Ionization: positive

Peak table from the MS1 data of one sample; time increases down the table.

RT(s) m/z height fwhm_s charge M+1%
248 596.190 1.1e4 2 - -
248 612.202 1.1e4 3 - -
248 714.243 1.1e4 2 - -
248 599.035 1.1e4 3 - -
248 239.966 1.0e4 3 - -
248 728.041 9.7e3 2 - -
248 905.299 8.7e3 2 - -
248 603.531 8.5e3 2 - -
248 597.872 8.2e3 2 - -
248 603.363 8.1e3 1 3 91
248 894.782 7.9e3 2 - -
248 598.553 7.8e3 1 - -
248 231.907 7.5e3 13 - -
248 727.846 7.3e3 2 - -
248 610.855 5.7e3 2 - -
249 609.874 2.5e4 3 3 77
249 904.797 2.4e4 2 - -
249 736.253 2.2e4 3 - -
249 726.659 2.2e4 3 - -
249 904.548 2.2e4 3 2 65
249 726.055 2.0e4 3 - -
249 598.209 1.9e4 3 - -
249 605.546 1.9e4 2 1 44
249 727.048 1.8e4 3 - -
249 612.711 1.8e4 2 - -
249 727.647 1.8e4 3 - -
249 893.293 1.7e4 2 2 134
249 903.061 1.7e4 2 1 74
249 620.213 1.6e4 3 2 65
249 601.381 1.6e4 3 - -
249 598.868 1.4e4 2 - -
249 604.700 1.3e4 2 2 102
249 718.051 1.3e4 2 - -
249 606.374 1.2e4 2 - -
249 610.702 1.0e4 2 - -
249 714.042 9.8e3 3 - -
249 905.789 9.1e3 2 - -
249 723.445 8.9e3 5 - -
249 723.054 8.5e3 2 - -
249 604.537 7.4e3 2 - -
249 736.052 2.6e4 3 1 47
249 925.321 2.5e4 2 2 73
249 615.385 2.4e4 2 - -
249 718.240 2.2e4 3 1 53
249 915.554 2.1e4 3 2 76
249 735.461 2.0e4 3 - -
249 735.854 1.9e4 2 - -
249 734.861 1.6e4 3 - -
249 736.452 1.6e4 3 - -
249 914.063 1.6e4 2 2 176
249 620.053 1.6e4 2 3 57
249 728.241 1.4e4 2 - -
249 613.059 1.3e4 2 - -
249 735.660 1.3e4 2 - -
249 736.848 1.1e4 2 - -
249 726.854 1.1e4 3 - -
249 620.564 1.0e4 2 - -
249 737.244 9.7e3 2 - -
249 611.706 9.4e3 2 3 97
249 906.034 8.5e3 2 - -
249 626.713 8.2e3 3 - -
249 537.903 8.1e3 2 - -
249 736.652 7.9e3 2 - -
249 619.705 7.7e3 2 - -
249 614.706 7.1e3 2 - -
249 744.067 2.7e4 3 - -
249 622.726 2.5e4 3 - -
249 617.379 2.2e4 3 - -
249 745.057 2.2e4 3 1 40
249 624.547 2.2e4 2 - -
249 616.059 2.1e4 3 - -
249 744.267 1.9e4 2 - -
249 926.561 1.8e4 2 2 67
249 743.666 1.6e4 2 - -
249 744.660 1.6e4 3 - -
249 612.880 1.6e4 3 2 53
249 745.258 1.5e4 2 - -
249 745.850 1.3e4 3 - -
249 926.313 1.3e4 2 2 143
249 613.545 1.2e4 2 - -
249 624.883 1.2e4 3 - -
249 627.218 1.1e4 3 - -
249 620.882 9.9e3 2 3 119
249 537.190 9.2e3 2 - -
249 543.769 8.9e3 2 - -
249 619.216 8.8e3 2 - -
249 745.456 7.4e3 2 - -
249 731.851 7.2e3 2 - -
249 544.191 6.9e3 2 - -
250 752.873 2.6e4 3 - -
250 744.858 2.5e4 2 - -
250 925.572 2.4e4 3 - -
250 752.670 2.4e4 2 - -
250 936.580 2.1e4 3 - -
250 936.330 2.1e4 3 2 73
250 753.661 2.0e4 2 1 43
250 753.859 1.8e4 3 - -
250 753.071 1.8e4 3 - -
250 753.465 1.6e4 3 - -
250 937.568 1.6e4 2 2 64
